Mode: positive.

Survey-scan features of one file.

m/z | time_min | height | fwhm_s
388.067 | 0.84 | 3.8e3 | 6
213.510 | 0.84 | 2.6e3 | 6
152.056 | 0.84 | 1.3e4 | 8
412.981 | 0.84 | 4.7e3 | 6
380.996 | 0.84 | 3.5e3 | 6
196.987 | 0.84 | 3.0e3 | 6
313.051 | 0.85 | 9.1e3 | 6
347.038 | 0.85 | 5.4e3 | 6
180.540 | 0.85 | 3.3e3 | 6
192.007 | 0.85 | 3.1e3 | 6
171.534 | 0.85 | 1.0e4 | 6
268.060 | 0.85 | 8.0e3 | 5
162.529 | 0.85 | 6.2e3 | 6
346.018 | 0.85 | 5.8e3 | 5
210.019 | 0.85 | 3.7e3 | 6
301.076 | 0.85 | 2.9e3 | 15
264.051 | 0.85 | 2.8e3 | 3
405.058 | 0.85 | 2.7e3 | 4
464.095 | 0.86 | 5.1e3 | 3
251.084 | 0.86 | 3.8e3 | 6
241.153 | 0.86 | 2.8e3 | 2
283.024 | 0.87 | 8.4e3 | 5
91.054 | 0.87 | 1.3e4 | 4
121.064 | 0.87 | 3.3e3 | 4
401.100 | 0.88 | 4.0e3 | 3
367.995 | 0.88 | 2.6e3 | 3
220.026 | 0.88 | 9.1e3 | 4
317.998 | 0.88 | 5.7e3 | 5
349.985 | 0.88 | 5.1e3 | 5
241.156 | 0.88 | 2.9e3 | 8
254.997 | 0.90 | 3.3e3 | 3
189.007 | 0.92 | 1.2e4 | 3
202.039 | 0.92 | 3.0e3 | 2
419.059 | 0.93 | 5.2e3 | 6
304.065 | 0.93 | 4.9e3 | 5
322.076 | 0.93 | 1.2e4 | 5
132.102 | 0.93 | 1.1e4 | 3
344.057 | 0.93 | 1.0e4 | 6
360.024 | 0.93 | 8.8e3 | 6
180.516 | 0.93 | 3.5e3 | 6
216.053 | 0.94 | 1.4e4 | 3
86.096 | 0.94 | 9.6e3 | 3
205.063 | 0.94 | 3.2e3 | 4
189.520 | 0.94 | 3.7e3 | 6
130.015 | 0.95 | 3.5e3 | 8
248.149 | 0.96 | 1.4e4 | 7
130.018 | 0.96 | 3.8e3 | 15
236.995 | 0.96 | 2.7e3 | 2
250.080 | 0.97 | 2.9e3 | 5
195.962 | 0.97 | 5.2e3 | 2
357.076 | 0.97 | 3.1e3 | 9
257.979 | 0.98 | 1.0e4 | 19
274.968 | 0.98 | 3.3e3 | 4
236.073 | 0.98 | 1.5e4 | 8
165.047 | 0.98 | 4.9e3 | 32
255.000 | 0.98 | 4.3e3 | 5
231.907 | 0.98 | 3.1e3 | 7
86.096 | 1.01 | 1.4e4 | 3
233.046 | 1.01 | 4.1e3 | 4
275.094 | 1.01 | 7.5e3 | 4
300.006 | 1.01 | 7.1e3 | 4
234.065 | 1.01 | 5.1e3 | 4
347.149 | 1.01 | 4.9e3 | 3
200.077 | 1.01 | 4.1e3 | 4
229.087 | 1.01 | 3.9e3 | 3
292.083 | 1.01 | 3.7e3 | 4
319.153 | 1.01 | 3.2e3 | 2
343.066 | 1.01 | 3.0e3 | 4
360.182 | 1.01 | 2.7e3 | 3
198.941 | 1.02 | 1.5e4 | 2
77.039 | 1.02 | 1.4e4 | 1
100.114 | 1.02 | 1.0e4 | 2
88.022 | 1.02 | 9.9e3 | 1
231.911 | 1.02 | 9.2e3 | 3
350.835 | 1.02 | 8.4e3 | 2
280.096 | 1.02 | 7.2e3 | 2
297.923 | 1.02 | 6.3e3 | 2
101.950 | 1.02 | 3.9e3 | 1
428.002 | 1.02 | 3.1e3 | 3
359.041 | 1.03 | 4.7e3 | 4
301.141 | 1.03 | 3.7e3 | 3
232.026 | 1.03 | 2.7e3 | 4
170.064 | 1.04 | 2.9e3 | 6
385.128 | 1.05 | 9.7e3 | 6
635.135 | 1.05 | 8.5e3 | 5
412.987 | 1.06 | 3.7e3 | 4
250.080 | 1.06 | 3.1e3 | 9
689.053 | 1.06 | 3.0e3 | 5
217.707 | 1.06 | 2.7e3 | 3
409.085 | 1.06 | 2.6e3 | 5
327.055 | 1.06 | 1.3e4 | 6
318.068 | 1.06 | 1.0e4 | 5
355.074 | 1.06 | 7.0e3 | 5
298.571 | 1.06 | 6.9e3 | 4
308.583 | 1.06 | 5.7e3 | 5
353.016 | 1.06 | 5.6e3 | 5
538.126 | 1.06 | 4.9e3 | 5
319.067 | 1.06 | 4.2e3 | 3
338.042 | 1.06 | 4.1e3 | 4
357.076 | 1.06 | 3.7e3 | 9
364.005 | 1.06 | 3.0e3 | 4
673.085 | 1.06 | 2.6e3 | 6
328.053 | 1.06 | 2.5e3 | 4
130.050 | 1.07 | 6.8e3 | 4
334.043 | 1.07 | 4.7e3 | 5
275.569 | 1.07 | 4.4e3 | 4
394.015 | 1.07 | 3.0e3 | 6
337.042 | 1.07 | 1.2e4 | 4
173.000 | 1.07 | 3.7e3 | 9
387.006 | 1.07 | 2.7e3 | 4
258.130 | 1.09 | 3.7e3 | 13
241.156 | 1.09 | 3.2e3 | 9
301.076 | 1.09 | 2.6e3 | 20
236.992 | 1.11 | 3.1e3 | 4
189.007 | 1.11 | 3.7e3 | 3
257.979 | 1.12 | 1.2e4 | 5
231.907 | 1.12 | 3.9e3 | 6
159.968 | 1.13 | 1.4e4 | 77
279.907 | 1.13 | 2.5e3 | 4
216.089 | 1.14 | 2.5e3 | 4
169.046 | 1.15 | 4.6e3 | 39
282.907 | 1.16 | 2.8e3 | 8
241.153 | 1.17 | 2.7e3 | 4
271.916 | 1.19 | 2.9e3 | 17
215.092 | 1.20 | 7.9e3 | 134
195.963 | 1.20 | 5.2e3 | 18
272.936 | 1.20 | 4.4e3 | 2
239.969 | 1.20 | 4.2e3 | 11
357.080 | 1.21 | 3.4e3 | 4
111.009 | 1.21 | 2.7e3 | 99
130.966 | 1.22 | 9.7e3 | 85
254.997 | 1.22 | 4.6e3 | 5
173.000 | 1.22 | 3.9e3 | 33
308.956 | 1.22 | 3.7e3 | 11
279.907 | 1.22 | 3.0e3 | 3
298.042 | 1.23 | 5.6e3 | 21
257.975 | 1.23 | 1.3e4 | 8
112.006 | 1.23 | 2.7e3 | 77
231.907 | 1.24 | 4.1e3 | 10
275.987 | 1.24 | 2.9e3 | 7
218.974 | 1.24 | 2.9e3 | 22
184.002 | 1.25 | 3.5e3 | 17
220.166 | 1.25 | 2.8e3 | 3
182.985 | 1.26 | 3.0e3 | 128
236.989 | 1.26 | 3.0e3 | 4
290.086 | 1.27 | 1.3e4 | 5
218.151 | 1.27 | 9.0e3 | 14
247.167 | 1.27 | 2.7e3 | 17
158.961 | 1.29 | 5.1e3 | 24
308.955 | 1.30 | 3.6e3 | 11
348.068 | 1.30 | 2.8e3 | 6
218.148 | 1.31 | 1.0e4 | 3
357.074 | 1.31 | 3.7e3 | 3
257.979 | 1.33 | 1.4e4 | 6
291.964 | 1.34 | 3.9e3 | 27
357.079 | 1.34 | 3.6e3 | 6
282.903 | 1.36 | 3.1e3 | 5
289.926 | 1.36 | 6.3e3 | 60
255.000 | 1.37 | 4.5e3 | 8
272.933 | 1.37 | 4.5e3 | 5
257.975 | 1.38 | 1.3e4 | 7
220.169 | 1.38 | 3.0e3 | 18
216.083 | 1.38 | 2.7e3 | 3
380.111 | 1.38 | 4.3e3 | 6
307.908 | 1.38 | 2.5e3 | 6
254.997 | 1.39 | 4.3e3 | 3
279.907 | 1.39 | 3.0e3 | 4
257.979 | 1.40 | 1.3e4 | 3
275.984 | 1.40 | 3.0e3 | 4
195.961 | 1.41 | 5.0e3 | 33
272.936 | 1.41 | 4.3e3 | 2
322.054 | 1.44 | 5.2e3 | 8
153.059 | 1.45 | 3.7e3 | 2
309.043 | 1.47 | 7.2e3 | 9
308.046 | 1.47 | 1.1e4 | 10
258.130 | 1.48 | 4.6e3 | 8
368.051 | 1.48 | 4.5e3 | 6
229.155 | 1.49 | 4.8e3 | 4
482.999 | 1.49 | 9.4e3 | 7
337.061 | 1.49 | 5.4e3 | 6
183.539 | 1.49 | 3.2e3 | 7
464.041 | 1.49 | 2.9e3 | 7
501.006 | 1.49 | 2.8e3 | 7
517.999 | 1.49 | 2.5e3 | 7
119.035 | 1.50 | 1.2e4 | 6
154.020 | 1.50 | 6.5e3 | 6
205.021 | 1.50 | 5.6e3 | 6
396.099 | 1.50 | 4.6e3 | 7
422.101 | 1.50 | 4.5e3 | 4
135.030 | 1.50 | 4.5e3 | 6
485.033 | 1.50 | 2.8e3 | 4
673.082 | 1.50 | 2.6e3 | 5
621.120 | 1.50 | 1.1e4 | 4
193.003 | 1.50 | 1.1e4 | 7
638.109 | 1.50 | 9.5e3 | 5
370.028 | 1.50 | 6.3e3 | 7
229.152 | 1.50 | 5.0e3 | 6
216.017 | 1.50 | 4.0e3 | 4
499.987 | 1.50 | 3.1e3 | 7
234.028 | 1.50 | 3.0e3 | 7
421.025 | 1.50 | 2.7e3 | 7
429.067 | 1.51 | 1.3e4 | 7
269.086 | 1.51 | 9.9e3 | 7
237.989 | 1.51 | 6.9e3 | 7
388.042 | 1.51 | 5.3e3 | 7
369.013 | 1.51 | 4.6e3 | 7
222.040 | 1.51 | 4.4e3 | 3
77.039 | 1.52 | 1.3e4 | 2
163.026 | 1.52 | 8.4e3 | 1
231.908 | 1.52 | 8.2e3 | 8
601.097 | 1.52 | 7.3e3 | 3
100.112 | 1.52 | 7.0e3 | 1
382.071 | 1.52 | 6.4e3 | 1
280.096 | 1.52 | 5.8e3 | 1
297.924 | 1.52 | 5.1e3 | 2
576.163 | 1.52 | 4.5e3 | 2
581.130 | 1.52 | 2.7e3 | 2
282.907 | 1.55 | 2.5e3 | 2
298.039 | 1.55 | 5.2e3 | 4
282.903 | 1.56 | 2.6e3 | 2
165.047 | 1.57 | 3.4e3 | 5
216.083 | 1.57 | 2.8e3 | 3
279.910 | 1.58 | 2.7e3 | 6
357.079 | 1.59 | 3.8e3 | 26
279.907 | 1.60 | 3.0e3 | 11
241.995 | 1.60 | 2.7e3 | 7
282.907 | 1.61 | 3.5e3 | 3
332.193 | 1.61 | 2.8e3 | 8
257.975 | 1.62 | 1.3e4 | 3
282.903 | 1.62 | 3.0e3 | 3
357.074 | 1.63 | 3.5e3 | 3
282.907 | 1.67 | 3.0e3 | 15
218.974 | 1.67 | 2.9e3 | 37
185.559 | 1.68 | 4.0e3 | 77
291.964 | 1.68 | 4.1e3 | 24
173.078 | 1.69 | 1.5e4 | 5
275.984 | 1.69 | 3.4e3 | 3
108.536 | 1.70 | 5.6e3 | 51
239.969 | 1.70 | 4.6e3 | 3
257.975 | 1.70 | 1.4e4 | 4
308.955 | 1.70 | 4.0e3 | 19
241.995 | 1.70 | 3.0e3 | 9
274.965 | 1.71 | 5.3e3 | 58
290.944 | 1.71 | 1.4e4 | 52
118.122 | 1.71 | 1.1e4 | 50
187.056 | 1.72 | 1.4e4 | 73
325.919 | 1.72 | 3.5e3 | 60
258.979 | 1.72 | 3.0e3 | 48
220.023 | 1.73 | 1.4e4 | 23
130.016 | 1.73 | 4.4e3 | 63
338.948 | 1.73 | 4.1e3 | 22
216.083 | 1.73 | 2.7e3 | 5
279.910 | 1.73 | 2.6e3 | 5
79.018 | 1.74 | 1.3e4 | 77
147.989 | 1.74 | 3.5e3 | 61
188.057 | 1.74 | 3.2e3 | 53
145.000 | 1.74 | 5.2e3 | 89
271.916 | 1.74 | 2.8e3 | 3
236.986 | 1.75 | 3.2e3 | 9
162.007 | 1.76 | 6.6e3 | 23
257.975 | 1.76 | 1.4e4 | 2
204.045 | 1.76 | 4.8e3 | 23
282.903 | 1.76 | 2.9e3 | 4
275.987 | 1.77 | 3.1e3 | 5
200.995 | 1.77 | 2.8e3 | 94
293.077 | 1.78 | 3.7e3 | 3
293.072 | 1.78 | 3.5e3 | 3
250.080 | 1.79 | 5.0e3 | 8
920.272 | 1.79 | 5.0e3 | 3
257.975 | 1.81 | 1.4e4 | 3
413.893 | 1.81 | 4.5e3 | 3
310.673 | 1.81 | 4.3e3 | 3
271.920 | 1.81 | 2.8e3 | 3
310.925 | 1.81 | 3.0e3 | 3
417.204 | 1.83 | 6.6e3 | 3
239.966 | 1.83 | 5.2e3 | 7
357.080 | 1.83 | 3.0e3 | 12
165.047 | 1.83 | 3.7e3 | 22
192.065 | 1.85 | 9.1e3 | 3
209.091 | 1.85 | 4.8e3 | 3
247.167 | 1.85 | 3.6e3 | 5
357.074 | 1.86 | 2.7e3 | 4
301.075 | 1.86 | 2.6e3 | 11
331.619 | 1.86 | 7.9e3 | 2
279.092 | 1.86 | 7.6e3 | 111
624.284 | 1.86 | 7.4e3 | 2
505.235 | 1.86 | 7.2e3 | 2
370.138 | 1.86 | 5.5e3 | 2
261.633 | 1.86 | 5.2e3 | 2
618.318 | 1.86 | 4.7e3 | 2
522.256 | 1.86 | 3.7e3 | 2
504.192 | 1.86 | 3.4e3 | 2
244.165 | 1.86 | 3.2e3 | 2
124.086 | 1.86 | 3.0e3 | 6
328.638 | 1.87 | 8.4e3 | 2
271.667 | 1.87 | 3.9e3 | 2
272.169 | 1.87 | 2.5e3 | 2
280.674 | 1.87 | 7.1e3 | 2
346.033 | 1.87 | 5.9e3 | 2
327.061 | 1.87 | 5.5e3 | 2
355.040 | 1.87 | 5.2e3 | 3
542.067 | 1.87 | 4.5e3 | 2
653.113 | 1.87 | 3.9e3 | 2
630.083 | 1.87 | 3.7e3 | 2
268.103 | 1.87 | 3.7e3 | 4
560.341 | 1.87 | 3.3e3 | 3
299.646 | 1.87 | 2.7e3 | 3
136.062 | 1.88 | 7.9e3 | 6
112.050 | 1.88 | 4.3e3 | 3
405.702 | 1.88 | 4.1e3 | 2
258.130 | 1.88 | 3.9e3 | 11
258.979 | 1.88 | 2.6e3 | 28
146.029 | 1.88 | 2.6e3 | 26
167.012 | 1.88 | 1.0e4 | 22
152.056 | 1.88 | 7.8e3 | 5
669.108 | 1.88 | 4.2e3 | 2
354.031 | 1.88 | 4.1e3 | 2
252.107 | 1.88 | 3.0e3 | 6
479.580 | 1.89 | 5.9e3 | 2
498.555 | 1.89 | 3.4e3 | 2
252.110 | 1.89 | 3.1e3 | 3
375.132 | 1.89 | 3.3e3 | 2
358.699 | 1.89 | 2.8e3 | 2
711.315 | 1.89 | 2.6e3 | 1
254.161 | 1.90 | 4.7e3 | 2
738.377 | 1.90 | 3.7e3 | 2
456.194 | 1.90 | 4.3e3 | 3
445.201 | 1.90 | 4.3e3 | 2
716.391 | 1.90 | 4.1e3 | 2
431.705 | 1.90 | 3.2e3 | 2
486.283 | 1.90 | 3.1e3 | 3
263.071 | 1.91 | 1.5e4 | 3
434.212 | 1.91 | 1.5e4 | 2
204.035 | 1.91 | 8.1e3 | 3
453.184 | 1.91 | 6.2e3 | 2
302.458 | 1.91 | 5.5e3 | 2
572.135 | 1.91 | 4.4e3 | 2
393.027 | 1.91 | 3.1e3 | 3
867.414 | 1.91 | 2.9e3 | 2
233.552 | 1.91 | 2.9e3 | 2
120.336 | 1.91 | 1.3e4 | 1
333.991 | 1.91 | 1.3e4 | 3
267.029 | 1.91 | 1.3e4 | 3
91.054 | 1.91 | 9.9e3 | 2
102.046 | 1.91 | 9.7e3 | 2
131.049 | 1.91 | 9.1e3 | 1
119.073 | 1.91 | 8.3e3 | 3
302.001 | 1.91 | 7.1e3 | 3
188.067 | 1.91 | 6.8e3 | 3
234.059 | 1.91 | 6.8e3 | 3
453.065 | 1.91 | 6.3e3 | 2
93.070 | 1.91 | 6.2e3 | 2
245.061 | 1.91 | 5.8e3 | 3
272.021 | 1.91 | 5.2e3 | 3
77.038 | 1.91 | 5.0e3 | 2
352.002 | 1.91 | 4.5e3 | 3
391.095 | 1.91 | 4.2e3 | 2
210.050 | 1.91 | 3.1e3 | 3
377.051 | 1.91 | 2.7e3 | 3
117.057 | 1.91 | 2.7e3 | 3
246.202 | 1.91 | 2.7e3 | 3
119.071 | 1.92 | 7.6e3 | 3
245.058 | 1.92 | 4.8e3 | 3
497.269 | 1.92 | 3.5e3 | 3
992.290 | 1.92 | 3.2e3 | 4
246.206 | 1.92 | 3.0e3 | 2
435.974 | 1.92 | 2.5e3 | 2
310.174 | 1.92 | 2.9e3 | 3
614.968 | 1.93 | 5.5e3 | 2
461.727 | 1.93 | 1.2e4 | 2
461.478 | 1.93 | 1.2e4 | 2
425.546 | 1.93 | 6.8e3 | 2
495.169 | 1.93 | 2.8e3 | 2
637.815 | 1.93 | 2.5e3 | 2
320.096 | 1.94 | 1.4e4 | 2
357.251 | 1.94 | 2.9e3 | 3
371.197 | 1.94 | 2.6e3 | 2
236.073 | 1.94 | 7.1e3 | 8
244.165 | 1.94 | 3.8e3 | 3
440.092 | 1.94 | 3.4e3 | 2
385.881 | 1.94 | 3.0e3 | 2
462.230 | 1.94 | 2.7e3 | 3
443.769 | 1.94 | 2.6e3 | 2
204.045 | 1.95 | 3.3e3 | 42
308.688 | 1.95 | 2.9e3 | 2
347.867 | 1.96 | 5.5e3 | 2
341.862 | 1.96 | 5.4e3 | 2
325.166 | 1.96 | 4.6e3 | 3
521.293 | 1.96 | 2.9e3 | 2
255.000 | 1.96 | 2.8e3 | 2
301.071 | 1.96 | 2.7e3 | 3
282.907 | 1.96 | 2.6e3 | 3
272.159 | 1.97 | 7.0e3 | 2
262.083 | 1.97 | 5.7e3 | 2
263.596 | 1.97 | 4.2e3 | 2
467.744 | 1.97 | 3.4e3 | 2
395.728 | 1.97 | 3.1e3 | 2
488.235 | 1.97 | 1.4e4 | 2
574.132 | 1.97 | 1.3e4 | 2
269.482 | 1.97 | 1.1e4 | 2
